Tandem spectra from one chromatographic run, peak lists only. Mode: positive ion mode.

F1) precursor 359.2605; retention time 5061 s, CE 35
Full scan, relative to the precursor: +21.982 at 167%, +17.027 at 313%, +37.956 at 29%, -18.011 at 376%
255.0472|0.05, 323.3116|0.08, 341.1989|1.00

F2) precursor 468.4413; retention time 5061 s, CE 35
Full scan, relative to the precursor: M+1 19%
328.3743|0.08, 368.4374|1.00, 412.3940|0.05

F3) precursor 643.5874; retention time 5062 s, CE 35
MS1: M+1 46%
223.0334|0.16, 239.2598|0.38, 265.0607|0.20, 267.2194|0.19, 269.1766|0.20, 293.1952|0.17, 297.1505|0.19, 307.2513|0.22, 323.2910|0.20, 326.9073|0.37, 341.0233|0.26, 365.3979|0.20, 375.3410|0.22, 379.2523|0.19, 383.2850|0.18, 397.1666|0.34, 429.0162|0.19, 431.3254|0.29, 439.2534|0.18, 466.5023|0.34, 471.2482|0.28, 490.2852|0.17, 496.6040|0.20, 512.8870|0.59, 521.4674|0.15, 525.5529|0.18, 541.7616|0.25, 548.2452|0.20, 555.4734|0.23, 571.2025|0.23, 581.3659|0.20, 583.2560|0.44, 585.2370|0.19, 609.2194|0.25, 625.3591|1.00, 626.4082|0.60

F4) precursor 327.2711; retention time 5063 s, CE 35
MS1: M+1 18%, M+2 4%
174.9355|0.06, 176.9509|0.05, 183.0002|0.06, 186.9433|0.04, 215.1554|0.07, 229.0661|0.04, 251.1141|0.17, 252.9818|0.38, 255.1989|0.15, 283.2223|0.07, 293.2744|0.05, 297.3047|0.08, 311.1668|1.00, 312.0041|0.05

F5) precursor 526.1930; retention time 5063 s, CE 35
234.9711|0.31, 252.0882|0.20, 253.2542|0.33, 269.1688|0.24, 297.3230|0.25, 298.7273|0.16, 334.1324|0.19, 351.1168|0.37, 353.0850|0.21, 365.3824|0.18, 378.7109|0.23, 381.3032|0.19, 393.4003|0.47, 394.4760|0.44, 398.2645|0.17, 409.4871|0.16, 410.3433|0.34, 418.3860|0.21, 424.2980|0.17, 425.4645|0.26, 437.4323|0.29, 440.0033|0.15, 448.0585|0.23, 449.2748|0.45, 451.1441|0.24, 454.3254|0.22, 465.2726|0.68, 466.4660|0.40, 467.7697|0.51, 475.4260|0.17, 480.1133|0.29, 496.3093|0.25, 506.9051|0.40, 507.5237|0.90, 508.2867|1.00, 509.3087|0.65

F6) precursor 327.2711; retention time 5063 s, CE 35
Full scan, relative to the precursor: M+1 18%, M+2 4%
250.2055|0.05, 310.1713|1.00, 311.0745|0.08

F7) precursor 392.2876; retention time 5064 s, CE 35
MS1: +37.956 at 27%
121.9987|0.07, 127.0193|0.14, 139.1785|0.14, 140.8388|0.08, 149.0277|1.00, 149.9742|0.63, 166.9814|0.16, 168.0159|0.07, 171.1318|0.07, 219.1208|0.05, 222.1214|0.05, 232.7911|0.10, 238.2118|0.05, 238.8599|0.12, 240.7709|0.17, 245.1601|0.08, 257.2980|0.19, 260.7350|0.30, 263.1910|0.12, 293.3291|0.05, 294.0268|0.07, 305.2059|0.22, 313.1514|0.07, 329.2268|0.06, 331.3542|0.06, 335.2145|0.12, 341.0159|0.04, 343.0179|0.26, 344.0020|0.05, 346.2863|0.12, 358.2983|0.06, 360.4348|0.06, 361.2270|0.14, 374.2080|0.94, 375.0738|0.88, 381.0051|0.15

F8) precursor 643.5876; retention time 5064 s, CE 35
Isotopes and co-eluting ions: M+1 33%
233.0652|0.14, 253.2557|0.27, 307.3164|0.22, 310.7378|0.18, 316.8007|0.17, 337.2383|0.18, 341.1703|0.21, 348.7182|0.20, 353.4185|0.17, 357.1241|0.23, 366.1870|0.19, 383.2296|0.15, 384.2456|0.14, 397.3827|0.21, 409.3542|0.20, 411.0427|0.16, 415.1628|0.17, 421.2875|0.15, 424.1753|0.18, 435.2917|0.18, 437.4356|0.22, 439.2315|0.17, 455.1325|0.27, 457.4196|0.35, 465.4639|0.18, 483.3046|0.35, 511.4051|0.29, 539.2823|0.17, 554.7015|0.31, 569.4597|0.17, 575.9400|0.19, 583.0627|0.83, 597.5962|0.18, 599.5150|0.21, 625.4991|1.00, 626.4684|0.22

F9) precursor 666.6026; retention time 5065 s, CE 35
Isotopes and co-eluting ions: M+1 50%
221.2707|0.38, 285.2357|0.21, 298.8591|0.27, 416.1835|0.22, 420.3674|0.35, 422.3857|0.37, 445.4361|0.29, 449.4254|0.36, 452.2765|0.68, 457.3422|0.41, 480.5316|0.27, 494.5234|0.54, 508.6667|0.23, 512.4156|0.24, 527.3719|0.36, 534.1631|0.23, 535.2462|0.20, 538.0529|0.24, 544.1959|0.25, 549.7027|0.21, 550.6758|0.31, 560.5589|0.23, 578.5624|0.59, 581.1220|0.20, 586.2961|0.27, 588.9943|0.41, 604.7004|0.28, 606.2755|0.35, 608.5936|0.28, 621.7837|0.27, 639.0499|0.21, 648.2028|1.00, 648.8599|0.28, 649.5629|0.40, 650.5531|0.31, 657.0015|0.26

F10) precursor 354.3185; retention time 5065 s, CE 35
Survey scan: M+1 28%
295.1866|0.06, 313.2665|1.00, 331.1345|0.38, 336.2630|0.65, 337.0723|0.05

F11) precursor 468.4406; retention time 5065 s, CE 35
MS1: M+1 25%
311.3821|0.17, 328.3795|0.09, 368.4164|1.00, 412.4151|0.05

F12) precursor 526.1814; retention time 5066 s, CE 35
180.8758|0.08, 199.2541|0.12, 205.0189|0.09, 220.1519|0.10, 224.0461|0.08, 234.9314|0.12, 253.1718|0.21, 265.2882|0.09, 279.0934|0.31, 308.3128|0.14, 310.0574|0.11, 311.1308|0.09, 323.1381|0.24, 325.2667|0.12, 327.1508|0.14, 334.0728|0.27, 336.2186|0.12, 353.2004|0.11, 368.2749|0.08, 377.3781|0.23, 379.3335|0.15, 385.4442|0.12, 395.4195|0.28, 405.2575|0.23, 408.9217|0.33, 447.3902|0.10, 448.5308|0.10, 449.2688|0.15, 452.2901|0.09, 465.3318|0.15, 479.3201|0.10, 481.0787|0.12, 498.5569|0.12, 507.3967|0.76, 508.4041|1.00, 509.2421|0.12

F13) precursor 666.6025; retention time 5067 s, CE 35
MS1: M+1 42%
210.9094|0.14, 224.8070|0.10, 308.3288|0.25, 336.3085|0.18, 338.0300|0.22, 348.2872|0.13, 354.2466|0.11, 363.1008|0.12, 370.2539|0.33, 378.2231|0.11, 405.1473|0.15, 407.0928|0.12, 415.6531|0.09, 422.3475|0.28, 449.4197|0.17, 474.4818|0.14, 476.6530|0.09, 491.5081|0.13, 495.1367|0.19, 525.7153|0.10, 533.4741|0.23, 544.4236|0.15, 550.6115|0.20, 559.0162|0.37, 565.4270|0.17, 604.9352|0.24, 605.9817|0.43, 607.7106|0.11, 608.8771|0.10, 612.2605|0.13, 631.2160|0.19, 632.4751|0.14, 636.1865|0.11, 648.4960|1.00, 649.4008|0.42, 651.5847|0.22

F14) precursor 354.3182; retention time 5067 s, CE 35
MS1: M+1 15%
295.2288|0.07, 313.2133|1.00, 331.0038|0.38, 336.2487|0.51

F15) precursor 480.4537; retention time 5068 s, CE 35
156.9394|0.15, 189.1938|0.12, 191.0485|0.10, 210.9951|0.13, 236.0425|0.14, 251.2099|0.22, 254.1063|0.11, 268.0054|0.28, 270.0189|0.23, 292.8287|0.10, 293.8110|0.15, 305.9308|0.11, 321.0160|0.10, 324.0388|0.48, 326.7914|0.14, 344.2861|0.17, 349.2843|0.20, 350.3679|0.25, 352.4303|0.11, 364.1435|0.17, 365.1488|0.27, 381.3048|0.12, 392.3283|0.14, 397.0030|0.14, 413.6933|0.13, 417.2892|0.16, 420.3619|0.35, 422.3452|0.33, 423.4193|0.72, 436.3015|0.14, 437.2364|0.11, 444.8440|0.49, 450.4525|0.20, 462.0967|1.00, 463.1074|0.71, 463.8025|0.18

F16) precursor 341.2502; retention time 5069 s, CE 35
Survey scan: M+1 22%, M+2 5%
307.2576|0.05, 325.3703|1.00

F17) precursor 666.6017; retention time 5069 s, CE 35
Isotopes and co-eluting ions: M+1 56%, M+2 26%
217.2370|0.19, 270.1386|0.17, 333.2062|0.37, 364.3565|0.16, 379.0049|0.48, 385.3712|0.20, 386.3439|0.20, 399.0849|0.17, 420.0826|0.52, 433.3413|0.27, 441.5230|0.51, 457.5232|0.26, 466.3891|0.21, 475.3913|0.39, 478.3572|0.44, 493.3238|0.75, 494.2981|0.38, 508.5605|0.18, 523.3035|0.72, 525.4755|0.28, 535.2852|0.94, 545.8463|0.76, 554.1744|0.19, 557.4922|0.35, 589.5081|0.18, 592.3978|0.35, 594.4664|0.19, 603.9857|0.17, 606.6558|0.56, 607.4227|0.17, 615.6392|0.17, 621.1014|0.28, 625.4216|0.18, 634.8082|0.28, 648.5328|1.00, 649.5211|0.41

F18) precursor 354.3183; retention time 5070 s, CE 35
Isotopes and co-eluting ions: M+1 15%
295.2245|0.12, 313.2421|1.00, 330.9907|0.34, 336.2564|0.52

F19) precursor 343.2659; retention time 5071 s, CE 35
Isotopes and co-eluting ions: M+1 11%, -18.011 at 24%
307.3158|0.07, 325.2202|1.00

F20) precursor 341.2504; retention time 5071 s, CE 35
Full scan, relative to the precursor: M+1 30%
135.1723|0.05, 247.2542|0.07, 323.1911|1.00

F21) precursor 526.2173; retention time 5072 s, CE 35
269.2305|0.17, 279.2068|0.32, 321.2925|0.18, 323.2308|0.20, 340.3405|0.19, 352.3052|0.16, 353.1262|0.15, 354.2278|0.16, 358.2126|0.17, 366.3436|0.29, 367.2951|0.18, 368.1452|0.17, 376.4614|0.17, 380.0085|0.16, 382.1677|0.22, 394.3751|0.20, 407.3820|0.14, 410.2927|0.33, 417.4752|0.17, 423.0975|0.17, 425.7142|0.19, 427.1089|0.24, 436.1226|0.41, 445.8721|0.19, 449.3530|0.19, 451.7753|0.31, 459.4251|0.28, 464.3640|0.44, 465.5288|0.29, 480.1288|0.50, 491.2529|0.15, 496.3406|0.14, 508.4003|1.00, 509.0936|0.27, 509.7017|0.23, 516.4151|0.39

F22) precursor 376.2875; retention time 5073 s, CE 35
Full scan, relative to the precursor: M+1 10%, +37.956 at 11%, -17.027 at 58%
122.9867|0.27, 137.0015|0.19, 139.1729|0.48, 152.8340|0.55, 154.9981|0.45, 189.2358|0.52, 194.1284|0.54, 202.9573|0.21, 213.2569|0.49, 219.0991|0.40, 232.2735|0.42, 250.2867|0.25, 272.2724|0.45, 272.9838|0.20, 289.7505|0.44, 314.0613|0.31, 315.8699|0.21, 317.3709|0.51, 333.0866|0.11, 333.7688|0.35, 341.1823|1.00, 361.3508|0.15

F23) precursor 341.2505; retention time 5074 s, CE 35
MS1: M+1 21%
121.0797|0.04, 247.2798|0.07, 323.2167|1.00

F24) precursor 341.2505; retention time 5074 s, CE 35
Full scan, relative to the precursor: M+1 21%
307.3231|0.08, 325.1944|1.00

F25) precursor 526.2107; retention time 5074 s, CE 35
195.0464|0.11, 209.1227|0.18, 221.1327|0.12, 248.8545|0.08, 251.1543|0.17, 252.2219|0.10, 255.9767|0.09, 270.8869|0.08, 271.9839|0.21, 297.2606|0.15, 326.6778|0.26, 339.4005|0.11, 351.2483|0.34, 362.8647|0.16, 368.3668|0.15, 369.3635|0.11, 417.3138|0.15, 431.6777|0.08, 438.5246|0.28, 439.6609|0.08, 444.0632|0.12, 448.3908|0.11, 459.9857|0.09, 463.6937|0.11, 465.3019|0.49, 466.4163|0.38, 470.1710|0.09, 479.3876|0.09, 482.1161|0.08, 491.0828|0.15, 495.2288|0.15, 507.4349|0.25, 508.4119|1.00, 509.3989|0.09, 510.5353|0.09, 516.7462|0.19

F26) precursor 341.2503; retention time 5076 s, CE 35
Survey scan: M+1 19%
135.0594|0.06, 217.1635|0.04, 247.2439|0.07, 323.1923|1.00

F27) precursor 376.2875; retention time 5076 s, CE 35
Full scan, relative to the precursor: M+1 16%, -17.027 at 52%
119.1569|0.07, 121.1105|0.08, 123.0066|0.05, 126.9466|0.12, 138.8595|0.06, 156.8661|0.05, 158.7986|0.06, 168.9728|0.18, 179.0794|0.23, 209.0717|0.13, 222.1909|0.06, 227.2526|0.06, 236.9843|0.06, 268.2768|0.05, 269.1346|0.13, 280.0312|0.09, 286.8101|0.13, 288.2294|0.18, 292.2497|0.04, 299.3575|0.36, 303.2179|0.15, 316.2803|0.07, 317.7028|0.21, 321.2206|0.05, 325.9497|0.07, 326.9920|0.32, 327.8249|0.08, 330.2145|0.15, 332.2291|0.05, 335.2899|0.10, 340.3219|0.22, 341.2141|0.27, 345.3749|0.05, 358.2694|0.63, 359.1081|1.00, 360.1983|0.05

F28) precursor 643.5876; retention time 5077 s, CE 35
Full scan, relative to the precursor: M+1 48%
219.0939|0.07, 233.1783|0.13, 239.0891|0.08, 315.2053|0.10, 323.2067|0.14, 326.0856|0.13, 337.7315|0.10, 342.2897|0.07, 351.2385|0.19, 367.2853|0.16, 398.0183|0.10, 400.2737|0.06, 407.3431|0.21, 412.0914|0.06, 417.1757|0.08, 424.9788|0.06, 435.2161|0.15, 442.1248|0.13, 445.4525|0.07, 460.4097|0.14, 485.2428|0.07, 503.2571|0.07, 505.1742|0.09, 510.4464|0.07, 555.1658|0.09, 583.5967|0.14, 584.6096|0.13, 590.4988|0.07, 591.2092|0.08, 599.3746|0.15, 603.0964|0.07, 608.1426|0.13, 609.3140|0.23, 612.6117|0.26, 626.4109|1.00, 627.5358|0.72

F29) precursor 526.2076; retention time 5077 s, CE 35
183.0693|0.11, 208.1658|0.11, 227.2533|0.14, 234.1775|0.15, 243.0777|0.16, 251.1331|0.19, 266.9993|0.20, 269.1061|0.12, 279.1594|0.42, 281.0081|0.18, 295.2298|0.10, 340.3621|0.29, 343.3007|0.12, 351.2637|0.14, 365.2213|0.21, 383.0988|0.22, 391.1915|0.11, 392.7285|0.11, 394.0306|0.13, 408.0970|0.14, 411.2759|0.13, 427.2242|0.12, 437.2355|0.23, 438.3776|0.21, 449.2910|0.17, 454.1836|0.17, 464.0848|0.23, 467.1760|0.13, 477.0178|0.20, 479.9966|0.15, 490.3804|0.32, 494.8320|0.13, 507.4667|0.41, 508.4172|1.00, 509.4608|0.68, 516.2397|0.12

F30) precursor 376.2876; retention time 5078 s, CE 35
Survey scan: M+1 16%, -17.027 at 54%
150.1636|0.04, 151.1245|0.06, 160.8391|0.05, 168.9589|0.06, 229.1312|0.05, 272.0647|0.06, 296.9615|0.05, 316.2577|0.07, 319.2102|0.10, 327.1331|0.07, 330.7247|0.16, 334.7277|0.09, 339.2540|0.08, 345.0161|0.06, 357.7112|0.24, 358.6534|1.00

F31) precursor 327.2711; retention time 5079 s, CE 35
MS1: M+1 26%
129.0034|0.04, 213.9957|0.06, 250.1426|0.09, 292.1820|0.05, 310.1467|1.00, 311.0903|0.06

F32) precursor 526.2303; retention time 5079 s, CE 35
196.1545|0.08, 219.1693|0.06, 225.2785|0.09, 238.2020|0.19, 239.1380|0.06, 240.1224|0.11, 263.1969|0.16, 278.1135|0.09, 283.1696|0.05, 311.2465|0.07, 319.2532|0.05, 327.2714|0.08, 335.0636|0.07, 336.2819|0.07, 337.3551|0.19, 348.3919|0.17, 354.1478|0.05, 366.0599|0.09, 390.3846|0.05, 396.0200|0.11, 406.3865|0.05, 420.9720|0.11, 435.2149|0.05, 438.3259|0.10, 451.4838|0.08, 452.4253|0.11, 465.3802|0.05, 466.3219|0.05, 480.1353|0.08, 484.8859|0.05, 488.9445|0.18, 490.1341|0.09, 491.0638|0.15, 497.6804|0.06, 508.3945|1.00, 509.3174|0.32

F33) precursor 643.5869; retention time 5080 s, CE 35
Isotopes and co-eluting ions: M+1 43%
263.1933|0.17, 271.0773|0.32, 279.0779|0.14, 288.1685|0.13, 296.1624|0.17, 309.2606|0.20, 313.8120|0.15, 316.0728|0.17, 327.2019|0.14, 345.0397|0.19, 361.0292|0.18, 367.0916|0.29, 382.1066|0.21, 383.0723|0.18, 389.3932|0.26, 392.9295|0.16, 396.4514|0.21, 453.4119|0.21, 461.2579|0.14, 477.4149|0.39, 514.2297|0.14, 515.2445|0.19, 517.2440|0.17, 532.0313|0.14, 569.3949|0.17, 577.1822|0.28, 584.4227|0.15, 586.2950|0.20, 591.1486|0.13, 598.2328|0.15, 608.2522|0.25, 609.2469|0.38, 610.4810|0.27, 626.2790|1.00, 626.9616|0.59, 627.6478|0.11

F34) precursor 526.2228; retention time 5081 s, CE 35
204.8288|0.20, 209.0818|0.11, 222.2402|0.23, 262.2644|0.12, 266.9772|0.11, 272.0071|0.17, 280.1033|0.11, 288.9825|0.12, 293.6968|0.11, 295.1564|0.12, 296.1178|0.25, 309.0331|0.11, 311.1949|0.17, 335.0694|0.15, 337.0915|0.14, 338.2817|0.25, 339.2658|0.13, 350.1354|0.10, 368.2431|0.39, 379.4644|0.10, 412.3941|0.22, 436.4338|0.14, 438.1925|0.13, 440.1790|0.15, 452.2398|0.12, 453.1814|0.11, 455.5385|0.22, 466.4290|0.40, 467.5523|0.11, 480.2736|0.20, 481.2762|0.14, 485.0618|0.10, 490.2370|0.14, 507.2839|0.57, 508.4359|0.94, 509.4033|1.00

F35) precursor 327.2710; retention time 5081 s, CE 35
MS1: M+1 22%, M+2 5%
214.1844|0.04, 250.1543|0.05, 282.1919|0.05, 310.1672|1.00, 311.1967|0.06

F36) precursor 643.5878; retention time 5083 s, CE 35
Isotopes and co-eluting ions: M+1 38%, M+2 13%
241.0998|0.27, 249.0690|0.17, 312.2272|0.35, 337.1535|0.18, 354.0641|0.27, 359.1018|0.24, 365.0260|0.26, 368.0693|0.23, 370.3041|0.21, 379.2526|0.23, 383.1683|0.29, 393.2260|0.29, 398.1578|0.37, 406.3215|0.34, 413.1202|0.39, 421.2695|0.39, 430.2453|0.27, 431.1576|0.17, 435.4641|0.21, 469.1460|0.29, 483.3218|0.20, 490.2465|0.20, 499.4905|0.40, 509.9089|0.38, 514.2888|0.30, 536.1630|0.19, 541.2709|0.22, 582.2125|0.27, 584.4315|0.37, 591.4264|0.23, 601.3245|0.24, 608.2542|0.26, 609.3897|0.28, 626.2639|0.58, 627.1184|1.00, 636.6874|0.19

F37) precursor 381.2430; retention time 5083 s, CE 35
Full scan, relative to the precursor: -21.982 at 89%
293.1510|0.04, 363.2553|1.00

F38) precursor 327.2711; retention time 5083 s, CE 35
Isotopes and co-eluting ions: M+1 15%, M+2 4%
129.1276|0.08, 129.9923|0.04, 228.1380|0.04, 250.2145|0.07, 282.2214|0.06, 292.2528|0.06, 310.1847|1.00, 311.1603|0.08

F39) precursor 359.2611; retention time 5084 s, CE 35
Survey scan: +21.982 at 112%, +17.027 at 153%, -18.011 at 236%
247.2333|0.08, 251.1562|0.12, 265.1629|0.12, 299.1364|0.05, 313.7803|0.07, 341.1682|1.00

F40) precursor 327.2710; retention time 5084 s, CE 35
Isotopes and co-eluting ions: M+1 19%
174.9823|0.06, 183.0692|0.06, 229.0947|0.05, 250.9968|0.21, 252.8972|0.26, 255.1255|0.16, 283.1482|0.06, 293.0699|0.05, 297.2649|0.06, 311.2459|1.00

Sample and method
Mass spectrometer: LTQ-FT (Thermo Fisher Scientific)
Run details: blank injection
Data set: LC-MS analysis of parsley
Repository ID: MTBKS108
